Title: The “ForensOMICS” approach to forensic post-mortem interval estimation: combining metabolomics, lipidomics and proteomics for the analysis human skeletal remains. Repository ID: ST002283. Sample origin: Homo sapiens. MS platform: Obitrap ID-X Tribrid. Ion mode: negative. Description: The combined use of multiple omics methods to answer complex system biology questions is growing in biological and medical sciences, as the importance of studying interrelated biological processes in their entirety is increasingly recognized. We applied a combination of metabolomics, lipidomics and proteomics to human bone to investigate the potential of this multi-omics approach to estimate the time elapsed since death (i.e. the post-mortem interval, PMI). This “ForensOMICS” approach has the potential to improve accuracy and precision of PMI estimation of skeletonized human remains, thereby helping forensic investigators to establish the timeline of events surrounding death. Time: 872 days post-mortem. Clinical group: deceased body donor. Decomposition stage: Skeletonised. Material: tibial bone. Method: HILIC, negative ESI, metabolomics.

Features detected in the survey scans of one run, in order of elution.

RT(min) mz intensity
10.40 672.604 1.4e5
10.40 699.623 4.3e4
10.40 704.654 3.8e4
10.42 737.639 1.2e5
10.42 757.461 4.7e4
10.43 652.623 1.4e5
10.43 756.669 1.2e5
10.43 731.596 1.1e5
10.43 746.640 6.4e4
10.43 642.594 5.2e4
10.43 891.752 4.1e4
10.45 668.610 2.7e5
10.46 816.708 4.3e4
10.47 730.552 1.7e5
10.47 860.698 1.0e5
10.47 761.614 9.5e4
10.47 692.617 5.5e4
10.47 802.658 5.3e4
10.48 648.625 2.0e5
10.48 824.591 1.7e5
10.48 752.591 1.5e5
10.48 728.554 1.5e5
10.48 689.490 6.5e4
10.48 820.579 6.1e4
10.48 846.642 4.7e4
10.48 848.810 3.8e4
10.49 788.641 2.4e5
10.49 830.607 1.6e5
10.49 707.610 1.0e5
10.49 942.808 6.2e4
10.49 778.593 4.7e4
10.49 733.438 3.8e4
10.50 738.657 5.4e4
10.51 760.610 1.5e5
10.51 699.836 6.4e4
10.53 682.633 1.4e5
10.53 755.460 1.3e5
10.53 911.728 5.4e4
10.54 672.605 4.1e4
10.57 692.654 4.5e4
10.59 841.725 1.7e5
10.59 889.746 1.4e5
10.59 866.589 9.0e4
10.59 887.730 6.2e4
10.60 666.638 5.0e4
10.61 912.731 4.7e4
10.62 628.871 4.8e4
10.64 725.639 1.6e5
10.65 441.279 4.5e4
10.66 713.639 1.5e5
10.66 730.646 4.7e4
10.68 756.545 1.2e5
10.68 797.505 7.4e4
10.68 920.598 5.6e4
10.68 740.674 5.5e4
10.68 902.574 4.8e4
10.68 764.637 4.3e4
10.68 1011.807 3.9e4
10.68 810.625 3.9e4
10.71 757.545 5.5e4
10.72 482.331 1.1e5
10.74 776.635 6.0e4
10.75 726.642 8.1e4
10.79 831.561 2.4e5
10.79 957.645 4.7e4
10.80 782.570 4.6e4
10.81 686.620 2.0e5
10.81 913.604 9.4e4
10.81 713.639 7.2e4
10.82 867.588 4.1e4
10.83 483.326 1.1e5
10.84 912.602 1.3e5
10.85 798.507 5.0e4
10.87 913.744 1.0e5
10.88 808.692 6.1e4
10.89 818.721 1.3e5
10.90 865.746 3.9e4
10.93 844.737 2.5e5
10.93 822.611 1.7e5
10.93 834.708 1.4e5
10.93 824.617 5.8e4
10.93 784.700 5.6e4
10.93 710.664 4.7e4
10.93 774.671 4.4e4
10.94 680.654 1.3e5
10.94 670.625 5.4e4
10.94 862.729 4.5e4
10.97 870.752 9.8e4
10.97 861.727 6.8e4
10.99 739.655 1.2e5
11.00 860.724 5.2e4
11.03 731.596 2.1e5
11.08 395.264 3.9e4
11.08 762.454 3.8e4
11.09 818.721 7.8e4
11.11 874.610 2.2e5
11.11 955.648 1.4e5
11.11 791.605 1.1e5
11.11 439.282 9.9e4
11.11 694.669 7.1e4
11.11 498.914 5.6e4
11.14 834.708 6.8e4
11.15 844.736 1.4e5
11.16 768.705 6.3e4
11.16 724.680 5.5e4
11.17 855.558 6.0e4
11.22 798.592 1.7e5
11.22 856.560 4.1e4
11.23 956.647 8.9e4
11.25 823.616 1.2e5
11.33 865.586 1.2e5
11.33 820.736 6.3e4
11.34 836.723 2.8e5
11.36 863.742 1.8e5
11.36 792.607 7.9e4
11.36 828.585 5.7e4
11.37 862.739 9.0e4
11.39 954.649 1.6e5
11.39 872.768 1.3e5
11.41 875.610 8.9e4
11.41 944.621 6.2e4
11.43 759.612 5.0e4
11.43 1045.701 4.2e4
11.44 799.592 7.1e4
11.54 846.752 2.8e5
11.54 836.723 1.3e5
11.59 872.768 6.7e4
11.59 849.769 4.1e4
11.63 752.711 3.9e4
11.63 796.737 5.1e4
11.65 838.615 1.1e5
11.65 834.654 9.4e4
11.65 726.384 5.0e4
11.65 684.337 3.8e4
11.70 409.289 4.8e4
11.74 1029.809 5.2e4
11.75 827.584 9.5e4
11.77 729.580 7.3e4
11.81 864.755 4.4e4
11.82 874.783 9.7e4
11.82 848.767 6.8e4
11.82 865.758 5.9e4
11.82 1034.673 4.0e4
11.83 833.652 1.5e5
11.83 1050.799 4.2e4
11.83 952.830 3.9e4
11.84 1092.847 5.0e4
11.85 852.603 5.4e4
11.86 1005.805 9.6e4
11.86 979.758 6.4e4
11.86 987.693 6.2e4
11.88 1049.797 4.8e4
11.89 1044.698 5.5e4
11.89 895.579 4.7e4
11.89 839.612 3.9e4
11.90 997.683 4.4e4
11.94 997.794 3.8e4
11.96 1007.823 1.4e5
12.01 874.784 4.6e4
12.09 835.652 4.2e4
12.13 780.743 4.1e4
12.13 998.686 4.0e4
12.16 978.761 1.0e5
12.17 896.652 4.9e4
12.23 987.693 6.3e4
12.23 848.669 4.6e4
12.23 916.669 4.3e4
12.24 979.758 7.1e4
12.24 1092.847 4.4e4
12.24 947.648 4.3e4
12.25 945.820 7.6e4
12.25 944.816 7.4e4
12.26 825.584 1.6e5
12.26 902.815 7.5e4
12.26 919.805 4.5e4
12.26 971.836 4.0e4
12.27 1007.824 2.5e5
12.27 954.846 1.3e5
12.27 894.649 1.1e5
12.27 946.648 8.5e4
12.27 912.678 7.7e4
12.27 998.799 6.4e4
12.27 997.795 6.3e4
12.27 903.599 5.9e4
12.27 892.786 4.8e4
12.27 832.564 4.0e4
12.27 1093.844 4.0e4
12.29 946.820 4.6e4
12.30 936.696 7.3e4
12.30 1091.844 5.0e4
12.30 988.696 4.8e4
12.30 1049.797 4.6e4
12.30 870.631 1.3e5
12.30 928.830 9.0e4
12.31 918.801 5.5e4
12.32 939.627 6.1e4
12.32 832.655 3.9e4
12.35 837.615 2.3e5
12.35 847.667 6.5e4
12.49 902.814 4.5e4
12.50 1121.875 5.8e4
12.52 1116.877 4.7e4
12.57 895.652 8.7e4
12.57 945.646 1.3e5
12.57 938.628 9.0e4
12.57 980.760 5.1e4
12.66 956.861 2.0e5
12.66 937.626 1.3e5
12.66 946.832 1.1e5
12.67 880.662 2.6e5
12.67 831.652 4.5e4
12.67 973.851 3.9e4
12.69 936.696 8.3e4
12.70 881.662 8.8e4
12.70 1085.907 7.3e4
12.72 930.846 1.6e5
12.72 920.817 9.2e4
12.73 946.648 9.2e4
12.74 910.680 1.6e5
12.74 988.695 5.5e4
12.75 1050.799 4.3e4
12.76 911.677 1.5e5
12.77 947.648 6.3e4
12.77 937.699 5.8e4
12.77 1192.925 5.0e4
12.78 411.268 5.5e4
12.79 909.677 2.1e5
12.79 977.758 1.2e5
12.79 925.798 4.2e4
12.80 987.692 7.1e4
12.80 1091.844 6.3e4
12.82 1049.797 4.7e4
12.83 999.834 5.0e4
12.84 1053.881 1.4e5
12.92 931.849 4.2e4
12.95 930.846 6.8e4
13.04 871.631 5.1e4
13.05 979.672 1.1e5
13.07 894.650 8.3e4
13.07 945.787 4.9e4
13.09 945.646 9.1e4
13.09 912.678 8.6e4
13.09 874.611 4.2e4
13.10 650.366 4.0e4
13.12 937.699 6.1e4
13.12 754.547 4.7e4
13.12 796.594 7.2e4
13.13 1051.797 5.0e4
13.13 466.301 4.4e4
13.15 508.347 1.2e5
13.15 948.847 7.2e4
13.16 482.331 9.5e4
13.17 958.877 1.4e5
13.19 1069.876 6.3e4
13.19 441.279 4.8e4
13.24 987.693 7.2e4
13.25 910.680 1.7e5
13.25 978.760 1.1e5
13.25 797.591 6.6e4
13.25 1093.845 5.5e4
13.26 1050.799 5.0e4
13.27 980.760 6.2e4
13.27 913.678 4.3e4
13.28 909.677 2.5e5
13.28 753.545 1.0e5
13.29 481.329 2.7e5
13.29 560.347 8.9e4
13.29 873.607 7.3e4
13.29 988.695 6.3e4
13.29 831.560 6.1e4
13.29 409.289 5.7e4
13.29 484.328 4.4e4
13.29 1094.845 4.2e4
13.30 795.592 1.2e5
13.30 1091.844 7.4e4
13.30 755.544 4.5e4
13.31 977.758 1.5e5
13.31 483.326 1.2e5
13.32 1053.881 6.2e4
13.32 509.350 4.1e4
13.33 999.834 9.3e4
13.39 439.282 1.1e5
13.39 958.876 7.1e4
13.39 1049.797 5.3e4
13.40 911.677 1.6e5
13.40 979.758 9.8e4
13.40 936.696 7.7e4
13.40 648.368 6.2e4
13.42 922.709 1.9e5
13.43 411.268 5.5e4
13.43 1069.730 4.0e4
13.65 909.677 2.6e5
13.65 923.709 5.7e4
13.66 911.677 1.6e5
13.66 1077.833 6.6e4
13.66 937.699 6.0e4
13.68 987.693 7.7e4
13.69 910.680 1.8e5
13.71 936.696 7.6e4
13.76 980.759 7.5e4
13.77 684.337 5.0e4
13.79 997.819 4.7e4
13.90 989.790 9.5e4
13.92 1078.836 4.7e4
13.93 977.757 1.6e5
13.93 979.758 1.1e5
13.96 990.791 4.1e4
13.97 988.789 1.8e5
14.05 987.786 2.4e5
14.07 978.760 1.3e5
14.07 1055.774 4.6e4
14.16 1110.857 4.2e4
14.20 1119.880 8.0e4
14.48 1121.884 4.3e4
